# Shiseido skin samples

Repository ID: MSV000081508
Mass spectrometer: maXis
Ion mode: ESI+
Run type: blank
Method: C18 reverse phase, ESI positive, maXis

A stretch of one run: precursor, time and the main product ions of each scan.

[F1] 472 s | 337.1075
strong (>30%): 337.105
medium (5-30%): 271.167 319.211 335.291

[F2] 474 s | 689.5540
strong (>30%): 238.971 349.219 524.407 524.904 525.403 525.916
medium (5-30%): 181.049 209.081 251.080 322.187 331.304 340.864 526.905 633.347

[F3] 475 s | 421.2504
strong (>30%): 421.250
medium (5-30%): 261.102 308.199 318.149 339.251 419.344

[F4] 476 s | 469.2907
strong (>30%): 469.294
medium (5-30%): 80.948 371.232 397.272 411.222 411.335 426.505 433.293 434.296

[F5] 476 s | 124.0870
strong (>30%): 124.086
medium (5-30%): 123.094 124.037
weak (<5%): 124.275

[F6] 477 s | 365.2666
strong (>30%): 365.265
medium (5-30%): 230.984 232.995 240.907 281.235 320.258 347.286 359.297 363.285 363.345
weak (<5%): 149.926

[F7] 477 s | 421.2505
strong (>30%): 421.250
medium (5-30%): 175.109 221.054 317.122 380.774 403.860 405.288 419.315
weak (<5%): 419.356

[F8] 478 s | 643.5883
strong (>30%): 643.588
medium (5-30%): 171.014 391.306
weak (<5%): 121.013 137.006 153.007 155.019 172.016 189.025 348.973 392.308 392.347 393.314 407.305

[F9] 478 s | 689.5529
strong (>30%): 249.997 251.134 309.206 331.304 356.290 365.266 413.257 503.337 523.422 523.956 524.923 525.412 570.365 687.504

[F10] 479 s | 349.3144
strong (>30%): 331.304
medium (5-30%): 99.060 131.091 220.179 332.312 347.294 349.315
weak (<5%): 89.043 113.081 149.097 235.244 279.064 294.250 334.228

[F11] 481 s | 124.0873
strong (>30%): 124.087
medium (5-30%): 123.093 124.065

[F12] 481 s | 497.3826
strong (>30%): 497.376
medium (5-30%): 323.257 367.260 444.336 453.247 455.223 477.384 494.185 494.361 495.339 495.436
weak (<5%): 80.955

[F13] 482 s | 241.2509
strong (>30%): 97.102 111.116 139.150

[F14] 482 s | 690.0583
strong (>30%): 81.030 117.093 163.116 172.061 209.957 267.001 269.002 282.185 331.302 362.311 391.228 518.442 524.413 526.427

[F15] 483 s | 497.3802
strong (>30%): 497.383
medium (5-30%): 133.974 167.120 240.208 266.102 273.139 315.113 355.263 372.219 451.506 452.297 455.211 495.350 495.832

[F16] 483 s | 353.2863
strong (>30%): 331.303
medium (5-30%): 313.293 332.304 349.314
weak (<5%): 79.019 95.014 98.046 99.060 109.098 117.072 147.088 275.248 295.290 331.364

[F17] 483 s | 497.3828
strong (>30%): 497.384
medium (5-30%): 327.331 455.241 489.725 495.355 495.459 495.837
weak (<5%): 215.113

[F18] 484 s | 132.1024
strong (>30%): 86.096 115.969 126.968

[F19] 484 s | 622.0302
strong (>30%): 622.030
medium (5-30%): 244.923 287.199 290.927 301.049 311.946 466.877 487.934 519.983 564.622 605.402 619.441 619.526 620.426

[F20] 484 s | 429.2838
strong (>30%): 227.083 429.282
medium (5-30%): 150.012 169.167 227.111 268.296 349.310 409.376 411.850 413.708 415.082

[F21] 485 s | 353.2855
strong (>30%): 331.302 353.288
medium (5-30%): 313.291 332.312 349.311
weak (<5%): 95.015 99.093 117.073 131.090 145.104 165.099 240.917 314.295 335.289

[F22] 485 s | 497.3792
strong (>30%): 497.378
medium (5-30%): 240.232 369.232 417.783 467.343 479.123 494.376 495.344
weak (<5%): 404.139

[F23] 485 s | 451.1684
strong (>30%): 451.166
medium (5-30%): 187.035 213.002 301.089 368.343 433.311 434.290 436.161 448.311 448.394 449.255 449.296 449.393
weak (<5%): 195.037

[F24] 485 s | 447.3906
strong (>30%): 447.390
medium (5-30%): 155.935 261.000 262.003 262.867 274.243 300.877 321.227 338.298 414.310 429.180 445.273 445.292
weak (<5%): 401.310

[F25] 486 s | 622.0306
strong (>30%): 223.933 246.937 322.871 393.975 436.002 478.000 539.996 603.471 618.449 619.089 619.354 619.404 619.491
medium (5-30%): 387.058

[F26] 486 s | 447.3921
strong (>30%): 447.393
medium (5-30%): 154.929 252.981 311.318 330.857 359.029 409.277 445.284 445.304 445.334
weak (<5%): 335.145

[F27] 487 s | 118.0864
strong (>30%): 118.086
weak (<5%): 103.901

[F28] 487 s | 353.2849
strong (>30%): 331.304 353.284
medium (5-30%): 131.089 313.290 332.307 349.316 350.320
weak (<5%): 85.106 95.017 125.130 135.083 149.098 314.300 331.350

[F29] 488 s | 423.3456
strong (>30%): 423.345
medium (5-30%): 169.164 171.016 215.083 222.905 237.143 267.197 305.116 318.857 377.248 395.240 407.304
weak (<5%): 304.971

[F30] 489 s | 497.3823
strong (>30%): 497.386
medium (5-30%): 173.008 199.152 229.158 272.069 329.132 437.414 455.262 487.309 492.302
weak (<5%): 263.162 478.395

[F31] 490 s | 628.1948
strong (>30%): 355.071 371.105 372.104 373.096 445.126
medium (5-30%): 223.060 281.044 285.006 297.082 299.065 356.067 357.066 360.029 429.081

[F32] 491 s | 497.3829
strong (>30%): 497.376
medium (5-30%): 189.015 242.169 249.164 300.243 309.203 461.246
weak (<5%): 309.114

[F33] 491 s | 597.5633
strong (>30%): 597.563
medium (5-30%): 181.079 280.255 295.274 314.299 333.284 373.093 377.245 409.195 434.287 444.721 581.557 595.398 595.548

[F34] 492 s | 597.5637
strong (>30%): 350.330 429.160 597.567
medium (5-30%): 88.049 95.088 145.104 408.303 429.231 516.399 535.312 555.427 558.125 579.352 595.293

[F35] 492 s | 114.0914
strong (>30%): 114.065 114.091

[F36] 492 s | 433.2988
strong (>30%): 150.070 164.991 192.987 213.004 251.045 373.175 431.257 431.354 433.297
medium (5-30%): 96.091 214.992 249.990 388.353 419.398

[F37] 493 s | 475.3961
strong (>30%): 123.112 154.005 171.015 239.117 409.321 459.398 467.833 473.203 473.284 473.380
medium (5-30%): 156.998 197.079 284.262 433.256

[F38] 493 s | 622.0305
strong (>30%): 622.030
medium (5-30%): 162.902 249.901 273.132 285.218 289.942 327.158 330.014 416.958 484.689 533.287 618.450 619.355 620.529

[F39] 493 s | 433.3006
strong (>30%): 251.049 433.297
medium (5-30%): 180.986 194.995 213.009 250.976 252.044 278.906 283.093 297.113 379.233 388.340 431.242 431.337

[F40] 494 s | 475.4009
strong (>30%): 171.014 473.288 475.402
medium (5-30%): 121.018 157.010 199.931 227.150 239.115 280.117 352.227 393.273 434.310 434.768 473.344

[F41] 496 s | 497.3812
strong (>30%): 497.381
medium (5-30%): 88.997 301.212 385.233
weak (<5%): 152.140 427.257 437.221 460.278 463.313 463.711 477.311 481.826 495.376

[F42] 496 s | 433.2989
strong (>30%): 433.301
medium (5-30%): 179.003 184.886 198.994 215.031 228.076 229.009 231.019 232.995 247.009 252.054 410.282 417.281 431.269

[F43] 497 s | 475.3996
strong (>30%): 171.014 475.400
medium (5-30%): 109.101 138.008 172.014 225.119 239.110 249.990 433.299 434.333 457.411 473.297 473.382 473.406

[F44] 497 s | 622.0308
strong (>30%): 249.979 287.949 361.306 540.005 619.535 620.309 622.028
medium (5-30%): 263.145 289.950 336.938 356.167 435.985 488.326 553.458

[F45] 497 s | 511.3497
strong (>30%): 511.347
medium (5-30%): 81.029 177.164 198.029 256.981 264.900 282.273 293.956 341.051 457.412 500.316 509.339
weak (<5%): 343.732 505.204

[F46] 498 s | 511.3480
strong (>30%): 508.435 509.359 511.350
medium (5-30%): 307.069 409.273 425.265 488.259 509.417 509.497

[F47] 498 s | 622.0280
strong (>30%): 622.023
medium (5-30%): 115.070 227.938 283.917 352.009 380.167 393.050 393.974 406.062 415.977 458.003 605.550 619.389 619.532

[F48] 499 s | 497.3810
strong (>30%): 497.377
medium (5-30%): 123.113 259.092 262.135 389.769 494.290 495.398
weak (<5%): 223.145 277.896 282.270 411.793

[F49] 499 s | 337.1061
strong (>30%): 337.105
medium (5-30%): 196.103 234.110

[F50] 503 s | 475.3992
strong (>30%): 473.296 475.400
medium (5-30%): 121.014 137.009 139.025 153.004 173.039 195.011 239.111 301.221 391.324 433.303 437.318 457.304

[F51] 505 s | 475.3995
strong (>30%): 475.400
medium (5-30%): 137.009 155.037 157.006 171.014 173.008 222.094 223.121 239.118 272.975 363.761 411.700 458.384 473.287

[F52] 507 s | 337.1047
strong (>30%): 337.106
medium (5-30%): 114.094 123.119 136.136 209.184 212.203 222.124 254.250 263.186 283.162 320.284 335.142 335.220 335.289

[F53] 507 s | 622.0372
strong (>30%): 246.921 254.929 284.808 329.967 333.948 391.959 393.979 507.125 507.161 559.622 561.244 586.697 619.484 619.550

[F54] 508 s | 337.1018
strong (>30%): 337.099
medium (5-30%): 105.101 141.155 149.133 207.185 212.215 218.933 296.074 303.298 315.159 318.989 319.256 319.300 321.931

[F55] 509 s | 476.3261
strong (>30%): 153.000 155.025 171.011 235.054 347.177 459.301 473.288
medium (5-30%): 223.131 239.119 255.182 279.845 363.174 403.241 407.301

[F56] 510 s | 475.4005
strong (>30%): 171.016 473.288 475.398
medium (5-30%): 111.982 149.940 155.023 239.111 314.264 347.198 394.764 411.136 413.005 457.405 459.300

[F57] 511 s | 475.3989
strong (>30%): 475.401
medium (5-30%): 137.005 153.004 171.016 223.117 223.169 239.110 240.113 241.113 280.079 347.297 368.274 457.391 473.301

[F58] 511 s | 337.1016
strong (>30%): 111.116 114.091 135.119 220.861 226.219 253.206 268.262 278.285 282.276 303.300 319.318 321.316
medium (5-30%): 221.151

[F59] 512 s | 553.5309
strong (>30%): 280.265 281.291 282.277 535.522 553.526
medium (5-30%): 264.867 279.275 282.242 296.264 297.283 301.308 536.527 537.985 551.521

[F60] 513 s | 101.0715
strong (>30%): 101.071
medium (5-30%): 100.112

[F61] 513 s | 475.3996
strong (>30%): 473.292 475.398
medium (5-30%): 153.002 155.018 171.011 181.155 223.080 223.117 281.134 295.189 391.306 430.743 431.769 473.339

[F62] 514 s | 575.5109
strong (>30%): 573.494 575.511
medium (5-30%): 211.176 252.978 327.345 405.972 532.264 564.854 573.393 573.579
weak (<5%): 172.060 231.194 297.322 444.329

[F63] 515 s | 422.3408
strong (>30%): 115.970 311.213 403.402 422.347
medium (5-30%): 177.007 198.095 303.058 310.212 340.277 404.363 407.402

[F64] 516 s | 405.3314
strong (>30%): 405.334
medium (5-30%): 165.116 167.053 171.016 335.800 363.966

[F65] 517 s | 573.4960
strong (>30%): 573.497
weak (<5%): 152.086 179.033 181.085 220.831 222.885 227.121 263.236 357.202 448.287 504.761 531.010 549.011 571.260

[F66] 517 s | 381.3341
strong (>30%): 381.332
medium (5-30%): 208.888 250.970 271.230 272.248 274.918 314.824 317.311 336.354 338.338 339.836 379.827
weak (<5%): 277.290 293.144

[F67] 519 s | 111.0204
strong (>30%): 97.009

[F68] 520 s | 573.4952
strong (>30%): 573.496
weak (<5%): 97.063 117.090 266.066 286.016 352.766 373.184 536.987 545.588 553.514 554.417 554.975 557.389 567.424

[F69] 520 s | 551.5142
strong (>30%): 282.279 551.512
medium (5-30%): 97.099 125.127 183.167 283.290 295.278 296.258 297.254 297.289 299.312 515.404 528.978 550.000

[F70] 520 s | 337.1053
strong (>30%): 337.105
medium (5-30%): 113.090 114.093 141.089 195.170 270.859 320.059 335.050 335.139 335.173 335.221
weak (<5%): 279.311

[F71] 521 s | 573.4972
strong (>30%): 573.497
medium (5-30%): 540.503
weak (<5%): 140.065 270.152 319.186 366.190 398.836 402.731 405.325 470.340 544.897 559.383 571.369 571.406

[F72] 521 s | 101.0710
strong (>30%): 101.070
medium (5-30%): 100.075

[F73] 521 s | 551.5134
strong (>30%): 280.260 282.280 283.284 296.255 535.518 551.515
medium (5-30%): 197.013 268.229 279.291 295.268 297.281 313.284 536.514 536.992

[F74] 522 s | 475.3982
strong (>30%): 475.398
medium (5-30%): 99.028 109.096 137.014 138.007 155.017 171.015 172.015 198.990 308.105 336.844 435.746 458.289 473.280

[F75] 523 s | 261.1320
strong (>30%): 261.133
medium (5-30%): 183.091 205.176

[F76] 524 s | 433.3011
strong (>30%): 433.300
medium (5-30%): 166.984 195.996 198.994 214.983 229.005 231.013 232.992 247.012 269.066 299.121 301.093 335.106 431.360

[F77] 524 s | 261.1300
strong (>30%): 261.132
medium (5-30%): 184.102 192.895 259.146

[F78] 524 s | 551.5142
strong (>30%): 282.280 283.281 296.254 335.218 551.511
medium (5-30%): 175.901 198.195 209.083 214.056 220.200 281.292 533.547 535.536 536.998

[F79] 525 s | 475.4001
strong (>30%): 171.014 475.401
medium (5-30%): 85.102 155.019 187.976 223.118 229.003 240.109 267.283 391.308 473.289 473.311 473.361 473.410

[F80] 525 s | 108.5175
strong (>30%): 98.959 108.518

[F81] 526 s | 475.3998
strong (>30%): 473.294 475.398
medium (5-30%): 139.026 156.017 171.135 173.014 223.120 239.112 297.103 334.246 391.299 433.309
weak (<5%): 224.119 434.323

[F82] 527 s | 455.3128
strong (>30%): 455.314
medium (5-30%): 184.888 269.079 318.991 359.063 379.215 407.801 428.693 434.300 435.291 436.282 453.398 453.438
weak (<5%): 453.297

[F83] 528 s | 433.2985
strong (>30%): 433.299
medium (5-30%): 85.101 127.144 149.023 179.001 195.991 197.013 213.008 214.011 229.004 230.984 247.015 281.103 431.274

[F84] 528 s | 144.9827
strong (>30%): 121.966 144.981
medium (5-30%): 127.112 131.961

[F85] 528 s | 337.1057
strong (>30%): 337.109
medium (5-30%): 254.084

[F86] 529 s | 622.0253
strong (>30%): 622.034
medium (5-30%): 115.112 162.906 227.936 309.960 332.931 373.970 391.981 422.885 455.358 534.192 605.582 618.474 619.519

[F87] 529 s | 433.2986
strong (>30%): 213.008 433.298
medium (5-30%): 85.105 127.148 167.029 180.026 190.909 194.998 228.999 232.018 232.999 247.011 298.097 431.278

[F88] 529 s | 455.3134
strong (>30%): 455.313
medium (5-30%): 198.180 203.089 234.989 239.150 284.813 298.902 310.312 315.153 435.294 436.312 453.243
weak (<5%): 377.301 409.789

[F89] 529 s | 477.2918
strong (>30%): 253.040 365.166 421.232 475.400
medium (5-30%): 171.013 240.119 254.039 309.107 310.111 327.118 366.169 383.180 422.240 477.298

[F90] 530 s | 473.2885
strong (>30%): 121.015 138.011 153.005 157.006 171.016 223.132 229.008 239.112 240.116 365.165 391.305 421.221
medium (5-30%): 221.103 473.293

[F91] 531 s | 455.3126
strong (>30%): 453.352 455.312
medium (5-30%): 101.074 319.101 340.350 387.170 389.313 395.798 413.260 445.780
weak (<5%): 190.889 275.130 452.433
